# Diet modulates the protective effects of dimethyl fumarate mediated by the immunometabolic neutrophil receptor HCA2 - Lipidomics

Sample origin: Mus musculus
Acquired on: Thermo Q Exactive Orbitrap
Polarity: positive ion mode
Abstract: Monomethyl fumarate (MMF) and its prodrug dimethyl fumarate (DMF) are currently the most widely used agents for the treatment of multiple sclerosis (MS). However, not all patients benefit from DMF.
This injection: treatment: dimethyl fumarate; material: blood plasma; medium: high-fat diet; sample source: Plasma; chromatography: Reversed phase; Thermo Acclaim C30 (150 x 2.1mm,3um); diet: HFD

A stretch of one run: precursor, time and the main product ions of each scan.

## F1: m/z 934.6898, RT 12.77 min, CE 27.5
83.0858 11
85.0374 10
91.9529 43
97.9500 10
219.1746 28
514.2524 11
575.5054 100
798.5394 19

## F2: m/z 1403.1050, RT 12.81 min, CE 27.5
146.9822 100
195.9323 2
467.2575 5
579.5357 14
601.5179 25
605.5528 27
611.9907 2
627.5349 61
627.6347 2
725.5132 16
751.5264 36
751.7327 2
784.5883 16
810.6023 24

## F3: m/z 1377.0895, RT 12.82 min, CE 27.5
146.9822 100
256.9183 13
258.3192 13
359.7852 15
455.4134 15
579.5350 21
601.5156 42
627.5299 20
725.5054 39
784.5873 27
830.2157 16
1022.3962 15
1029.3518 16

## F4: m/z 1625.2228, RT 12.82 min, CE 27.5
146.9825 100
184.0745 97
202.6534 22
467.2555 23
605.5553 40
627.5354 69
628.5350 30
653.5562 33
751.5278 46
777.5371 28
810.6096 45
837.6166 23
1252.1499 31
1510.1331 32

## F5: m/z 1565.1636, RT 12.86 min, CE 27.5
146.9825 70
184.0737 100
251.9985 9
335.6393 9
369.4064 9
404.5703 9
605.5532 19
627.5391 59
628.5391 31
751.5303 40
752.5312 26
810.6031 27
811.6062 30
1319.1516 11

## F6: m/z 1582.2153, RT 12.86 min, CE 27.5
146.9823 51
184.0740 100
218.6232 8
451.8358 10
573.3322 10
605.5551 21
627.5336 38
628.5403 15
650.5917 15
735.5337 21
751.5320 29
794.6133 14
810.6054 37
811.6126 16

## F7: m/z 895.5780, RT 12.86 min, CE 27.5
86.0968 33
88.0535 14
91.9530 50
146.9820 100
331.8206 12
478.8765 12
515.3714 13
563.9846 12
605.5499 41
627.5353 93
751.5215 50
810.5922 17

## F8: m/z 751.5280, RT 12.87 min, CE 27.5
91.9490 15
95.0858 5
103.1126 5
120.9667 6
146.9823 100
164.0095 7
317.0002 5
392.3810 5
409.2405 6
515.0284 6
559.5176 7
605.5497 14
627.5287 21

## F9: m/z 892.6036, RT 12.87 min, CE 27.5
86.0966 34
91.9500 80
146.9821 100
182.9477 11
184.0740 44
605.5526 32
627.5361 65
751.5194 33
810.5908 20
838.9183 16

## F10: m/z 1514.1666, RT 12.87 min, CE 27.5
146.9824 100
150.9513 14
161.7810 12
184.0749 21
188.5628 16
605.5534 27
627.5337 70
628.5343 30
751.5230 48
810.5983 50

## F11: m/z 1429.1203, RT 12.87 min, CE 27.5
109.1013 2
146.9822 100
164.9936 1
188.0089 2
467.2539 5
469.2679 1
506.3579 2
605.4532 1
605.5524 33
627.5339 90
627.6408 2
751.5269 48
751.7283 2
810.6011 40

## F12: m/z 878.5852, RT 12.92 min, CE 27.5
71.0732 2
86.0967 30
90.0662 2
91.9485 2
97.1014 2
146.9822 100
164.9923 2
184.0736 3
467.2545 4
605.5519 26
627.4297 2
627.5342 69
751.5259 37
810.6020 30

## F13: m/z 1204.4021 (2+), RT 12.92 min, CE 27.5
184.0741 3
198.0897 5
467.2559 4
526.3362 2
605.5518 33
606.5557 11
627.5342 100
628.5375 31
751.3866 3
751.5269 73
752.5298 26
802.6445 2
810.6007 88
811.6028 34

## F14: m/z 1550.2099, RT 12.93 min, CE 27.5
125.0002 3
146.9817 2
184.0493 2
184.0739 100
185.0774 6
198.0885 1
201.8160 1
312.0479 1
650.5898 2
762.6146 2
788.6172 2
789.6273 3
1052.6373 2
1312.0747 2

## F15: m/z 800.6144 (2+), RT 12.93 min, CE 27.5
125.0001 2
162.9557 1
184.0739 100

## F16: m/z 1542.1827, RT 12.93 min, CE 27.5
116.4138 1
125.0001 4
127.5416 2
184.0739 100
402.5874 2
466.9014 2
582.9340 2
788.6090 3
1144.2269 2

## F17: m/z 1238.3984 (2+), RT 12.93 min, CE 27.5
467.2566 4
605.5529 28
606.5598 5
627.5341 70
628.5365 23
650.5850 7
751.5270 58
752.5294 17
774.5778 7
810.6008 100
811.6053 29
1138.7285 5
1206.7749 4
1458.1395 5

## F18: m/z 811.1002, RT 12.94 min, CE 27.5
57.0704 2
71.0733 2
81.0702 2
86.0967 30
91.9488 3
95.0858 4
97.1017 2
146.9822 100
184.0739 87
467.2512 3
605.5513 18
627.5337 37
628.5386 6
751.5281 7

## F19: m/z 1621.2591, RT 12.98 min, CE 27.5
146.9822 33
184.0740 22
627.5336 33
628.5345 15
650.5872 100
651.5905 65
751.5242 19
752.5279 13
774.5787 54
775.5842 38
810.6016 19
811.6047 12
833.6522 19
834.6600 17

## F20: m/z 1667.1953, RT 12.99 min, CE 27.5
146.9823 73
198.0891 14
328.6552 6
338.5568 6
605.5515 34
606.5579 15
627.5340 100
628.5364 51
650.5911 14
751.5260 76
752.5324 28
810.6008 80
811.6040 44
848.7455 7

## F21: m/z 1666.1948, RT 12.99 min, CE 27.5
146.9822 50
198.0899 10
317.9138 7
461.6808 7
599.0046 7
605.5521 37
627.5352 100
650.5901 10
651.5901 9
683.7168 6
684.9576 7
751.5275 76
775.5781 9
810.6039 85

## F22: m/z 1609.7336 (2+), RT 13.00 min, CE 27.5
605.5554 14
627.5336 60
628.5366 14
650.5870 59
651.5920 14
751.5259 69
752.5378 12
774.5797 62
775.5845 15
810.5999 100
811.6063 26
833.6550 37
834.6590 10
2622.1758 7

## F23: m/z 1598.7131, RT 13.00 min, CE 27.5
146.9822 63
184.0738 14
198.0895 7
467.2528 5
469.2726 2
605.5522 33
606.5539 3
627.5342 100
628.5376 7
751.5269 60
752.5269 5
802.6362 2
810.6008 58
811.6013 5

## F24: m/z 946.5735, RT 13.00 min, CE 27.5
67.0014 6
86.0965 33
91.9500 27
145.1851 7
146.9823 100
407.0241 9
605.5455 35
627.5328 88
751.5317 46
810.6074 43

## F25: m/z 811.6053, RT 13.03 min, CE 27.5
60.0812 1
86.0967 6
125.0003 1
146.9823 8
184.0740 100
606.5545 1
628.5388 3

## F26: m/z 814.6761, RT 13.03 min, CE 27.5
86.0966 4
91.9530 1
125.0003 1
184.0740 100
185.0776 7
186.0784 5

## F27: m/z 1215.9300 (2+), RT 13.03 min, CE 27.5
605.5514 25
606.5527 7
627.5349 62
628.5385 20
650.5872 100
651.5906 28
751.5267 55
752.5292 18
774.5801 60
775.5850 26
810.6012 67
811.6054 22
833.6556 31
834.6629 11

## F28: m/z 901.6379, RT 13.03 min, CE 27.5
86.0640 3
86.0966 18
91.9484 4
91.9545 3
146.9822 12
153.8960 2
184.0736 3
231.2019 2
434.0881 2
650.5872 100
766.5936 2
774.5802 47
833.6482 10

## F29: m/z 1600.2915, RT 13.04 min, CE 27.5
146.9822 35
184.0739 100
185.0770 5
605.5535 9
606.5549 10
627.5345 27
628.5383 27
629.5418 11
751.5263 12
752.5294 17
753.5369 6
810.5984 13
811.6041 21
812.6042 7

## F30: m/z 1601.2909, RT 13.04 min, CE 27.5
146.9822 25
184.0739 100
185.0779 12
606.5551 6
627.5372 10
628.5352 13
629.5407 7
751.5292 8
752.5279 13
753.5330 9
789.6194 5
810.6072 5
811.5990 11
812.6058 9

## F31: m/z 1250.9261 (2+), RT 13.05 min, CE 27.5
605.5557 30
627.5319 69
628.5418 43
650.5852 100
651.5914 58
751.5281 61
752.5328 45
774.5843 52
775.5873 60
810.5981 92
811.6038 68
812.6124 18
833.6586 41
834.6644 27

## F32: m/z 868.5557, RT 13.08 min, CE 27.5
86.0968 31
91.9509 41
146.9822 100
184.0737 24
184.0890 9
233.1304 7
259.0374 7
605.5506 26
627.5356 66
718.1641 9
751.5323 16
810.5931 32

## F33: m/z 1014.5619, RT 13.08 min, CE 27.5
80.9711 11
86.0967 38
91.9476 19
91.9537 27
146.9824 90
299.8696 11
319.3553 13
476.4670 11
505.4021 13
605.5577 21
627.5357 100
751.5256 57
766.6209 13
810.6033 86

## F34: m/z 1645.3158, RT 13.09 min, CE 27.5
146.9820 36
224.0480 13
231.1280 12
368.8018 14
388.5528 13
542.8721 14
628.5416 18
650.5845 100
651.5905 49
774.5809 65
775.5936 21
1632.0232 23

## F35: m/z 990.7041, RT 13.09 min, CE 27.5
81.0709 12
91.9505 51
128.8893 12
146.9820 14
197.0820 100
226.7964 12
808.5007 13
966.1201 13

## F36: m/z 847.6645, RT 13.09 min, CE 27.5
86.0964 12
91.9476 14
91.9538 28
184.0738 100
213.8099 10
368.3997 10
453.6648 9
636.3727 9
793.0486 11

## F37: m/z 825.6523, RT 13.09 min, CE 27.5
86.0966 5
91.9486 7
91.9546 4
160.9344 3
168.0569 3
184.0739 100
185.0780 12
268.9006 3
509.7402 3
642.5789 8

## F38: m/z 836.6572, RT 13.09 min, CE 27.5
81.0702 1
86.0966 15
91.9501 5
125.0002 2
146.9823 38
184.0739 100
188.0099 1
631.5674 7
651.5833 1
652.5928 3
653.5436 14
777.5414 5

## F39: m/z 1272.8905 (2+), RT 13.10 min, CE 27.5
179.6969 11
232.8752 12
249.8792 11
475.1798 15
627.5331 62
751.5302 55
810.5998 100
811.6046 42
917.9123 20
1114.1316 20
1318.2759 20

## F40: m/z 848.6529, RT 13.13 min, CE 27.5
60.0813 1
86.0969 6
91.9492 4
91.9553 2
125.0008 1
146.9821 5
184.0740 100
241.8184 1
247.0112 1
328.0543 1
347.8182 1
352.3618 2

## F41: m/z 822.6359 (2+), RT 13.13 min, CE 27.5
125.0003 2
146.9821 1
184.0739 100
639.5319 3
822.6469 3

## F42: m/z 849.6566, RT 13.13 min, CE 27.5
86.0967 9
91.9477 4
91.9541 10
146.9830 3
162.9560 6
184.0739 100
185.0779 11
189.0167 2
199.0086 2
380.9605 3
415.4931 2
650.6155 2
655.4949 2
666.5472 3

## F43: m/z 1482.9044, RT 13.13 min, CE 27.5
126.0554 17
138.0556 20
144.0663 14
146.9825 32
186.0764 60
204.0870 100
262.2533 82
290.0859 22
985.9763 16
1025.3671 21
1364.6119 15

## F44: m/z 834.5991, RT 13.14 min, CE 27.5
71.0734 2
86.0967 28
87.1002 2
91.9527 3
146.9822 24
147.9860 1
184.0740 19
611.5979 3
629.6124 2
650.5862 14
651.5908 100
774.5793 2
775.5839 28

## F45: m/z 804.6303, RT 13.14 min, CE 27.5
86.0967 11
91.9478 6
91.9540 10
130.8853 3
146.9826 11
184.0740 100
185.0778 6
324.1159 3
387.2873 4
405.9700 4
415.9433 4
458.9608 4
621.4836 10
804.6370 67

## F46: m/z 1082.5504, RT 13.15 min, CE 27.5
86.0966 48
91.9486 58
91.9549 54
146.9825 100
440.8199 18
467.2021 21
542.1758 20
559.6290 27
605.5504 51
627.5301 80
751.5218 78
752.4116 23
784.5198 22
810.6015 90

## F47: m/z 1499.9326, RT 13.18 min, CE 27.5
126.0557 16
146.9823 13
169.2124 10
176.0036 11
186.0775 44
204.0879 100
262.2531 53
757.6695 13

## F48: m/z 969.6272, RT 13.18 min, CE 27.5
86.0971 14
91.9486 32
91.9548 25
109.9611 12
184.1947 14
315.8513 17
650.5864 100
774.5819 50

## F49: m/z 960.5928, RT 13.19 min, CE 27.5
67.9860 38
91.9476 59
91.9539 100
146.9825 99
159.9424 36
397.4128 39
534.2276 39
617.7166 43
624.9140 39
627.5323 92
683.2744 44
703.7811 52
751.5163 59
941.8426 42

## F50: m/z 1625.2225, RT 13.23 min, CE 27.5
146.9816 100
160.9451 40
184.0738 99
237.3326 43
264.2883 40
282.0496 39
449.5430 58
458.1217 52
517.8981 55
556.3260 51
627.5320 69
653.5454 79
654.5687 66
751.5274 83

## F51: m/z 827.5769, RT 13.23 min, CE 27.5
63.9019 3
86.0967 11
91.9508 12
162.9560 14
184.0741 100
185.0776 8
331.9386 4
509.9599 3

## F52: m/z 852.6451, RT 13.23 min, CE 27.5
86.0967 26
91.9499 19
146.9828 15
162.9562 26
184.0741 100
284.0475 5
410.8518 5
413.0411 5
535.1339 5
601.5180 10
784.5850 6

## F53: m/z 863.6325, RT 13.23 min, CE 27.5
61.0394 19
86.0968 27
91.9485 53
91.9545 35
123.0172 18
146.9819 100
152.9684 18
184.0740 78
222.9837 18
302.3604 19
545.2758 20
680.5654 55
738.3104 25
787.9910 23

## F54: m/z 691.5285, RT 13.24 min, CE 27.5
51.0432 3
91.9500 15
91.9555 7
94.0331 4
296.8524 5
339.2902 6
353.2472 9
415.8404 4
446.8244 4
691.5294 100

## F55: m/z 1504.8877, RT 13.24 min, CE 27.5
146.9817 8
160.4764 7
185.2128 8
269.5744 7
402.4275 7
430.7841 8
994.7219 15
1159.1802 9
1197.8041 100

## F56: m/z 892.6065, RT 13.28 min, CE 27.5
65.0535 18
86.0968 53
88.8987 15
91.9499 82
92.9332 16
146.9820 79
184.0743 100
624.5714 62
627.5356 29
748.5591 41
751.5193 20
807.6392 26
824.5529 36

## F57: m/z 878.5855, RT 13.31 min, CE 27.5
71.0736 3
86.0967 32
91.9526 11
95.0861 4
146.9822 100
184.0734 6
382.1309 3
467.2536 4
605.5508 29
627.5342 75
751.5260 38
810.6005 27
814.9327 3

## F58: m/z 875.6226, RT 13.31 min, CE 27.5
86.0967 24
90.9449 3
91.9480 7
91.9532 11
146.9822 13
184.0737 12
197.1056 4
335.2015 3
624.4705 6
624.5709 100
748.5641 61
779.5145 5
807.6310 12

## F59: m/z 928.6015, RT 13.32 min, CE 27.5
68.9517 8
86.0967 29
91.9488 15
139.0976 7
146.9823 49
154.8085 7
301.9276 7
575.9337 9
655.5667 10
677.5505 100
801.5428 43
860.6094 17

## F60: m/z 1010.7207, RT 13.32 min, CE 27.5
91.9485 42
91.9544 36
119.0860 16
219.1760 33
236.0899 19
617.7024 20
619.7456 19
651.5329 100
928.0072 19
